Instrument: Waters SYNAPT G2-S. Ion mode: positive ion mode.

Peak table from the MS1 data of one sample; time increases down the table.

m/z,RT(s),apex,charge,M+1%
999.677,7,4.0e3,-,-
732.554,7,3.5e3,-,-
885.736,8,4.9e3,-,-
1077.309,8,2.1e3,-,-
899.751,10,4.0e3,-,-
773.598,10,2.8e3,-,-
413.266,10,2.6e3,-,-
524.474,10,2.6e3,-,-
971.730,10,2.5e3,-,-
272.259,10,2.5e3,-,-
782.718,11,2.4e3,-,-
550.490,11,2.3e3,-,-
823.756,13,2.5e3,-,-
694.375,13,2.5e3,-,-
332.595,13,2.2e3,-,-
332.639,13,2.2e3,-,-
874.716,13,2.0e3,-,-
785.605,14,2.6e3,-,-
1145.751,14,2.5e3,-,-
976.124,14,2.1e3,-,-
944.705,14,2.0e3,-,-
634.175,15,2.9e3,-,-
971.836,15,2.6e3,-,-
821.741,15,2.2e3,-,-
1060.282,16,4.8e3,-,-
822.743,16,4.1e3,-,-
893.692,16,3.8e3,-,-
925.628,16,3.0e3,-,-
409.272,16,2.9e3,-,-
834.750,16,2.8e3,-,-
825.422,16,2.6e3,-,-
335.146,16,2.4e3,-,-
459.276,17,3.7e3,-,-
819.674,17,3.1e3,-,-
925.748,17,2.5e3,-,-
676.404,17,2.5e3,-,-
421.183,17,2.2e3,-,-
833.685,18,3.4e3,-,-
734.528,18,2.9e3,-,-
363.373,18,2.1e3,-,-
545.381,18,2.1e3,-,-
780.267,19,4.2e3,-,-
911.745,19,2.8e3,-,-
897.459,19,2.4e3,-,-
637.464,21,3.1e3,-,-
441.321,22,7.9e3,-,-
561.376,22,7.9e3,-,-
665.422,22,7.8e3,-,-
556.442,22,7.5e3,-,-
869.441,22,3.1e3,-,-
621.401,23,4.8e3,-,-
177.113,23,2.6e3,-,-
296.066,25,8.3e3,-,-
258.111,25,3.9e3,-,-
505.208,26,8.2e3,-,-
156.042,26,7.5e3,-,-
507.206,26,6.3e3,-,-
887.740,29,8.7e3,-,-
923.742,29,8.4e3,-,-
927.770,29,8.1e3,-,-
874.728,29,6.9e3,-,-
886.726,29,6.2e3,-,-
941.789,29,6.1e3,-,-
913.761,29,4.5e3,-,-
909.727,29,3.7e3,-,-
997.852,30,7.8e3,-,-
925.751,30,7.2e3,-,-
747.552,30,6.4e3,-,-
1011.867,30,6.3e3,-,-
929.716,30,6.1e3,-,-
981.821,30,5.7e3,-,-
911.739,30,5.5e3,-,-
176.876,30,5.1e3,-,-
1149.241,30,4.8e3,-,-
720.518,30,4.8e3,-,-
882.700,30,4.4e3,-,-
545.380,30,3.9e3,-,-
913.467,31,7.6e3,-,-
677.464,31,7.2e3,-,-
705.491,31,7.2e3,-,-
538.162,31,7.2e3,-,-
881.589,31,6.8e3,-,-
691.489,31,6.7e3,-,-
229.105,31,6.6e3,-,-
985.708,31,5.7e3,-,-
915.770,31,5.5e3,-,-
753.475,31,5.5e3,-,-
521.308,31,5.3e3,-,-
463.265,31,5.0e3,-,-
533.342,31,5.0e3,-,-
969.646,31,5.0e3,-,-
734.535,31,5.0e3,-,-
943.697,31,4.5e3,-,-
693.340,31,4.4e3,-,-
471.287,31,4.4e3,-,-
973.502,31,4.3e3,-,-
759.584,31,3.9e3,-,-
405.224,31,3.8e3,-,-
853.564,31,3.7e3,-,-
607.232,31,3.7e3,-,-
509.235,31,3.3e3,-,-
493.311,31,3.2e3,-,-
1045.545,32,8.9e3,-,-
1001.203,32,8.5e3,-,-
957.491,32,8.0e3,3,137
417.125,32,7.9e3,-,-
264.755,32,7.8e3,-,-
1001.519,32,7.3e3,-,-
1076.224,32,6.8e3,1,100
343.074,32,6.6e3,-,-
1029.664,32,6.6e3,-,-
869.442,32,6.5e3,-,-
985.637,32,6.4e3,-,-
814.635,32,6.3e3,-,-
985.846,32,6.3e3,-,-
445.291,32,5.7e3,-,-
761.601,32,5.7e3,-,-
781.389,32,5.5e3,-,-
695.432,32,5.2e3,-,-
837.567,32,5.0e3,-,-
519.178,32,4.9e3,-,-
1061.552,32,4.8e3,-,-
637.384,32,4.8e3,-,-
958.495,32,4.7e3,3,177
577.368,32,4.6e3,-,-
401.265,32,4.4e3,-,-
677.084,32,4.4e3,-,-
409.271,32,4.3e3,-,-
1082.263,32,4.3e3,-,-
776.621,32,4.3e3,-,-
737.363,32,4.2e3,-,-
1017.526,32,4.1e3,-,-
809.536,32,4.1e3,-,-
281.051,32,4.1e3,-,-
405.110,32,3.8e3,-,-
1000.694,32,3.7e3,-,-
469.328,32,3.7e3,-,-
537.351,32,3.6e3,-,-
259.058,33,7.9e3,-,-
387.139,33,7.3e3,-,-
1089.573,33,7.2e3,-,-
941.486,33,6.9e3,-,-
793.541,33,5.9e3,-,-
579.351,33,4.8e3,-,-
503.332,33,3.5e3,-,-
748.550,33,3.3e3,-,-
283.263,34,7.7e3,-,-
348.325,34,7.1e3,-,-
908.255,34,6.8e3,-,-
311.294,34,6.6e3,-,-
702.411,34,6.2e3,-,-
317.121,34,4.0e3,-,-
289.069,35,7.5e3,-,-
673.337,35,7.4e3,-,-
433.110,35,7.1e3,-,-
229.126,35,6.7e3,-,-
187.037,36,8.5e3,-,-
717.505,36,4.6e3,-,-
465.209,36,2.6e3,-,-
459.308,36,2.5e3,-,-
409.280,37,8.6e3,-,-
799.616,37,7.2e3,-,-
499.151,37,6.1e3,-,-
761.566,37,4.2e3,-,-
252.029,37,3.3e3,-,-
431.126,37,3.2e3,-,-
693.468,37,3.2e3,-,-
1005.202,37,3.1e3,-,-
1079.221,37,2.6e3,-,-
787.602,38,7.0e3,-,-
1150.242,38,5.3e3,-,-
692.491,38,3.4e3,-,-
561.261,38,3.2e3,-,-
705.540,38,3.0e3,-,-
745.552,38,2.9e3,-,-
509.323,38,2.8e3,-,-
1075.222,39,6.6e3,-,-
773.604,39,6.3e3,1,60
921.723,39,5.1e3,-,-
900.746,39,4.2e3,-,-
1152.239,39,3.6e3,-,-
705.484,39,3.6e3,-,-
483.132,39,3.5e3,-,-
437.311,39,3.5e3,-,-
759.553,39,3.1e3,-,-
417.078,39,2.9e3,-,-
237.052,39,2.7e3,-,-
799.674,39,2.5e3,-,-
591.382,39,2.4e3,-,-
731.520,40,6.6e3,-,-
187.058,40,5.8e3,-,-
874.727,40,4.6e3,-,-
840.653,40,4.2e3,-,-
913.751,40,3.9e3,-,-
923.208,40,3.6e3,-,-
800.620,40,3.5e3,-,-
735.504,40,3.4e3,-,-
649.478,40,3.2e3,-,-
827.705,40,3.2e3,-,-
691.264,40,3.2e3,-,-
